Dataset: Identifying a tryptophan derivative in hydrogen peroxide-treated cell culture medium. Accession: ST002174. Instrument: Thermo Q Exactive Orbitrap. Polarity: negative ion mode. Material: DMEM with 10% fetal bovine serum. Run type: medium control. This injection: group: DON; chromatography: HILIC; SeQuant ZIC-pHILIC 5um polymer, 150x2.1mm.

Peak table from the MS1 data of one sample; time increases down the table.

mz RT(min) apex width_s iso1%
392.0693 6.02 5.1e4 23 -
132.0114 6.02 4.9e4 20 -
113.0233 6.02 3.6e4 25 -
325.0921 6.02 3.0e4 28 -
266.0895 6.02 2.5e4 20 -
262.0673 6.02 2.2e4 23 -
176.9545 6.02 1.6e4 17 -
322.0773 6.02 1.6e4 27 -
94.9631 6.06 4.0e4 9 -
107.0553 6.09 4.2e4 9 -
143.0353 6.09 3.9e4 12 -
119.0352 6.09 3.0e4 33 -
85.9985 6.11 2.5e4 102 -
240.0851 6.13 5.8e4 25 -
144.0292 6.13 2.3e4 21 -
146.0813 6.13 2.0e4 26 -
71.0127 6.15 4.1e4 25 -
91.0389 6.15 3.6e4 20 -
307.1123 6.15 2.0e4 29 -
219.0880 6.15 1.6e4 51 -
106.0203 6.18 1.1e5 7 -
107.0154 6.18 4.0e4 12 -
158.1258 6.18 1.7e4 79 -
227.9969 6.20 4.5e4 16 -
215.1284 6.20 3.2e4 32 -
192.0384 6.20 2.8e4 21 -
121.0284 6.22 6.9e4 12 -
166.0171 6.22 5.9e4 5 -
91.0389 6.22 3.6e4 7 -
174.0277 6.22 1.7e4 20 -
161.0461 6.24 8.4e4 5 -
143.0353 6.24 3.6e4 9 -
94.9961 6.26 5.8e4 12 -
73.0396 6.26 2.6e4 9 -
326.0119 6.28 6.1e4 18 -
284.9411 6.28 3.2e4 12 -
235.0721 6.31 1.2e5 20 11
297.9727 6.31 6.1e4 15 -
124.9999 6.31 2.5e4 17 -
180.9573 6.31 2.1e4 96 -
112.9704 6.31 2.0e4 11 -
184.9672 6.33 3.9e4 34 -
130.0499 6.33 3.6e4 45 -
222.9145 6.33 2.7e4 30 -
119.1512 6.33 2.5e4 56 -
326.1247 6.35 8.7e4 26 18
91.0389 6.35 3.7e4 24 -
181.0169 6.35 3.4e4 16 -
110.9569 6.37 1.1e5 15 -
107.0149 6.37 4.3e4 12 -
152.0820 6.37 2.4e4 42 -
336.1521 6.37 2.4e4 27 -
272.0188 6.37 2.2e4 68 -
203.0681 6.37 1.7e4 33 -
161.0461 6.40 9.6e4 16 -
94.9967 6.40 4.9e4 15 -
143.0353 6.40 3.5e4 15 -
190.0364 6.44 8.1e4 26 -
310.9022 6.44 4.3e4 31 -
156.9541 6.46 3.6e4 33 -
156.9421 6.49 5.3e4 104 -
227.0922 6.49 2.0e4 8 -
83.0433 6.49 1.7e4 23 -
234.9213 6.49 1.7e4 33 -
181.0498 6.51 4.8e4 20 -
121.0284 6.53 5.7e4 7 -
298.1062 6.58 4.9e4 29 -
165.0771 6.61 8.0e4 31 -
161.0461 6.61 7.5e4 11 -
119.0352 6.61 3.1e4 9 -
143.0353 6.61 3.0e4 11 -
414.8763 6.61 1.8e4 75 -
106.0600 6.64 1.0e5 10 -
106.0204 6.64 8.9e4 15 -
94.9629 6.64 7.6e4 36 -
256.9193 6.64 6.1e4 13 -
94.9966 6.64 6.0e4 12 -
334.8972 6.64 2.6e4 11 -
258.9163 6.64 2.3e4 12 -
122.0362 6.64 1.9e4 11 -
84.9501 6.66 1.7e5 13 -
172.0971 6.66 2.2e4 31 -
327.0238 6.69 6.4e4 12 -
265.0442 6.69 2.3e4 18 -
112.0159 6.71 8.8e4 18 -
408.1053 6.73 7.6e4 15 -
408.1416 6.73 6.2e4 16 -
244.0591 6.73 5.7e4 18 -
299.1573 6.73 3.4e4 24 -
239.1399 6.73 2.1e4 58 -
145.9908 6.73 2.1e4 19 -
329.0209 6.73 1.9e4 12 -
164.1083 6.75 4.9e4 10 -
279.0390 6.75 3.6e4 18 -
163.9961 6.77 3.6e4 18 -
106.0996 6.77 1.9e4 21 -
307.0551 6.80 5.5e4 18 -
119.0352 6.80 3.0e4 13 -
147.0303 6.80 1.9e4 21 -
113.0597 6.80 1.8e4 22 -
248.0174 6.80 1.7e4 21 -
226.0094 6.82 2.6e4 27 -
238.0395 6.82 2.4e4 18 -
260.0595 6.82 1.9e4 23 -
270.0361 6.82 1.7e4 22 -
147.0442 6.84 1.5e5 17 -
204.0636 6.84 1.0e5 19 -
186.0165 6.84 9.9e4 24 -
121.0284 6.84 6.1e4 17 -
156.0744 6.84 4.2e4 17 -
248.0539 6.84 3.9e4 14 -
91.0388 6.84 3.8e4 13 -
351.0966 6.84 3.7e4 15 -
293.1437 6.84 3.1e4 22 -
214.0909 6.84 2.9e4 19 -
416.0147 6.84 2.1e4 23 -
222.0619 6.84 2.0e4 21 -
339.0409 6.84 1.9e4 21 -
282.0415 6.84 1.8e4 22 -
351.1329 6.86 6.7e4 22 -
202.1077 6.86 4.2e4 28 -
165.0679 6.86 3.7e4 18 -
415.9782 6.86 2.6e4 27 -
166.0386 6.86 2.3e4 23 -
249.0126 6.86 2.1e4 22 -
340.0341 6.86 1.8e4 19 -
418.1688 6.86 1.7e4 17 -
249.0491 6.86 1.6e4 25 -
409.1020 6.86 1.6e4 13 -
94.9625 6.90 6.8e4 6 -
180.0657 6.90 2.0e4 15 -
348.0644 6.92 7.3e4 22 -
360.0719 6.92 3.3e4 26 -
151.9836 6.92 2.9e4 21 -
361.1601 6.92 2.9e4 22 -
203.1031 6.92 2.4e4 27 -
310.0286 6.92 2.0e4 29 -
135.9700 6.92 2.0e4 196 -
193.0498 6.92 1.9e4 13 -
89.0384 6.94 1.2e5 6 -
199.0371 6.94 6.7e4 22 -
339.0360 6.94 1.7e4 21 -
618.4791 6.94 1.6e4 55 -
94.9961 6.97 6.9e4 7 -
106.0205 6.99 4.7e4 18 -
194.9052 7.01 3.4e4 96 -
622.9947 7.01 1.9e4 56 -
134.8651 7.01 1.8e4 32 -
187.0412 7.03 9.7e4 16 -
270.9755 7.03 4.1e4 18 -
170.9961 7.05 6.7e4 92 -
155.9460 7.05 3.2e4 28 -
234.9212 7.05 2.5e4 16 -
89.0691 7.05 2.1e4 13 -
91.0388 7.07 8.4e4 9 -
94.9964 7.07 7.8e4 8 -
292.8916 7.07 4.1e4 19 -
234.9321 7.07 3.9e4 19 -
276.9316 7.07 3.8e4 103 -
335.9024 7.07 1.9e4 54 -
134.9596 7.07 1.7e4 24 -
208.9341 7.09 1.1e5 25 -
288.9861 7.09 7.1e4 17 -
156.9541 7.09 4.2e4 17 -
210.9312 7.09 4.2e4 25 -
140.9646 7.09 2.9e4 24 -
286.9120 7.09 2.6e4 28 -
174.9613 7.09 2.5e4 25 -
287.9898 7.09 2.0e4 18 -
172.9980 7.09 1.9e4 16 -
150.9371 7.09 1.9e4 30 -
121.0284 7.12 6.0e4 35 -
228.9315 7.12 3.8e4 17 -
186.0449 7.12 2.3e4 16 -
180.9573 7.12 2.3e4 12 -
311.9017 7.12 1.7e4 12 -
174.9540 7.14 1.2e5 22 -
134.9721 7.14 1.0e5 25 -
310.9022 7.14 7.9e4 16 -
156.9421 7.14 6.0e4 19 -
107.9330 7.14 4.1e4 59 -
222.9145 7.14 2.4e4 16 -
194.9392 7.16 1.3e5 30 -
219.0771 7.16 1.1e5 19 14
89.0078 7.16 1.0e5 9 -
89.0382 7.16 1.0e5 8 -
162.9592 7.16 7.9e4 20 -
94.9624 7.16 7.9e4 16 -
188.9386 7.16 6.8e4 23 -
233.9240 7.16 3.9e4 20 -
358.8806 7.16 2.8e4 24 -
139.0060 7.16 2.7e4 91 -
134.8637 7.16 2.7e4 56 -
204.9127 7.16 2.3e4 20 -
337.8984 7.16 2.0e4 54 -
118.0499 7.16 1.6e4 30 -
91.0389 7.19 1.2e5 11 -
94.9960 7.21 7.1e4 16 -
106.0198 7.21 5.5e4 16 -
161.0461 7.23 5.1e4 10 -
